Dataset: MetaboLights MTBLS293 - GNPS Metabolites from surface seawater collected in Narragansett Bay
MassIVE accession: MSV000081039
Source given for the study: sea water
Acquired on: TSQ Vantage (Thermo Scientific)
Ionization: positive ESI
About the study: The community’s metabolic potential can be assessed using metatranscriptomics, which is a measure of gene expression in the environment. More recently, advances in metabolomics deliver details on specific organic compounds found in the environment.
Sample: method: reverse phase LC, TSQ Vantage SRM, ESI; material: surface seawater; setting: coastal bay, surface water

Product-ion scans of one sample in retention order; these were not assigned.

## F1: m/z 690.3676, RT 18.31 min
ms2 = {227.0015: 255, 257.2869: 701, 405.3355: 602, 468.3040: 257, 487.0811: 286, 493.3818: 999, 494.1673: 171, 529.8921: 225, 555.2930: 165, 589.0776: 255, 616.1643: 391, 616.8663: 275, 629.9455: 239, 655.1541: 872, 657.8223: 164, 672.0115: 209, 672.9030: 267, 681.3302: 239}

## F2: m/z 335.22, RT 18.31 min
ms2 = {133.0435: 33, 149.1774: 125, 161.1604: 32, 187.0555: 55, 193.1266: 43, 206.7959: 33, 253.2959: 65, 262.3107: 33, 263.1002: 163, 265.1899: 34, 271.1219: 79, 281.2393: 78, 291.0962: 34, 299.2473: 303, 303.1264: 32, 307.0432: 31, 317.1169: 999, 317.9250: 39}

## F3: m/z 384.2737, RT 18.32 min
ms2 = {155.0527: 184, 233.0880: 253, 263.3252: 207, 299.1089: 676, 315.2155: 188, 317.0444: 999, 320.1267: 337, 321.2339: 618, 331.2457: 309, 335.1433: 347, 338.2134: 394, 339.2135: 484, 348.0782: 248, 349.2784: 500, 366.3409: 699, 367.0984: 713, 375.2149: 418, 375.9670: 380}

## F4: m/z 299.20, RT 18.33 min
ms2 = {157.0484: 126, 171.0528: 162, 185.1195: 174, 195.1410: 86, 197.1061: 176, 199.0511: 164, 207.0779: 90, 211.1525: 109, 215.0800: 133, 221.2143: 130, 224.9940: 127, 229.0459: 90, 239.2116: 170, 243.1646: 114, 253.1924: 204, 257.1159: 130, 263.1056: 534, 281.1595: 999}

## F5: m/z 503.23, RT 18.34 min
ms2 = {229.9096: 260, 279.1682: 999, 313.2026: 248, 361.2177: 599, 371.2622: 890, 376.8990: 356, 401.1176: 239, 405.1237: 240, 411.2234: 379, 422.1411: 385, 447.0640: 250, 456.7003: 458, 457.2243: 988, 467.2361: 396, 468.2322: 262, 473.0856: 253, 475.1979: 311, 485.1965: 587}

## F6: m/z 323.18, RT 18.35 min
ms2 = {104.8897: 36, 223.1230: 82, 231.1014: 47, 234.0664: 113, 263.1788: 999, 305.1452: 628}

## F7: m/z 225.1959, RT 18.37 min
ms2 = {99.9668: 999, 100.9543: 746, 126.0363: 45, 126.8523: 89, 143.1013: 57, 144.1335: 148, 184.9246: 84, 204.9793: 31, 208.0285: 119}

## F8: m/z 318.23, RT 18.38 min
ms2 = {179.2217: 76, 188.1193: 108, 190.1528: 57, 205.1225: 35, 205.8777: 85, 209.1486: 55, 214.2590: 33, 228.2234: 62, 229.2559: 78, 264.0966: 43, 272.1957: 94, 277.0613: 188, 282.2231: 184, 300.2550: 999}

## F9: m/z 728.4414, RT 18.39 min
ms2 = {215.2101: 676, 259.1070: 327, 263.0660: 37, 301.1690: 32, 303.1634: 277, 335.1310: 55, 347.1629: 184, 391.1859: 52, 442.9233: 44, 517.0750: 92, 523.2103: 139, 561.2128: 320, 649.1916: 781, 675.6953: 56, 693.2620: 999, 693.8460: 32, 706.5193: 65, 710.6086: 154}

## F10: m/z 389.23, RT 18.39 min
ms2 = {167.0010: 91, 211.0607: 136, 219.0075: 259, 221.1282: 99, 249.0694: 86, 273.2264: 123, 290.1193: 73, 291.1729: 268, 313.3107: 130, 315.1094: 75, 319.1802: 999, 327.3727: 97, 339.2485: 219, 343.1700: 122, 345.1579: 76, 357.1576: 598, 359.2042: 499, 371.1140: 891}

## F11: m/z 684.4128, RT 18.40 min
ms2 = {215.1854: 276, 259.2329: 98, 303.0099: 110, 347.3846: 56, 473.1907: 117, 477.1994: 31, 517.6091: 87, 561.1973: 75, 579.0316: 31, 605.4737: 272, 627.8623: 39, 648.3470: 46, 649.1938: 999, 666.2208: 69, 666.9921: 51}

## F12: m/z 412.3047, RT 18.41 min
ms2 = {183.1388: 276, 201.0698: 369, 214.9945: 175, 219.1942: 239, 229.2643: 169, 263.0457: 213, 273.2498: 154, 281.1682: 366, 299.1352: 999, 301.1184: 153, 313.2377: 174, 317.1418: 435, 331.2398: 441, 348.9589: 257, 367.2349: 122, 394.2117: 141, 395.1350: 157, 402.7662: 122}
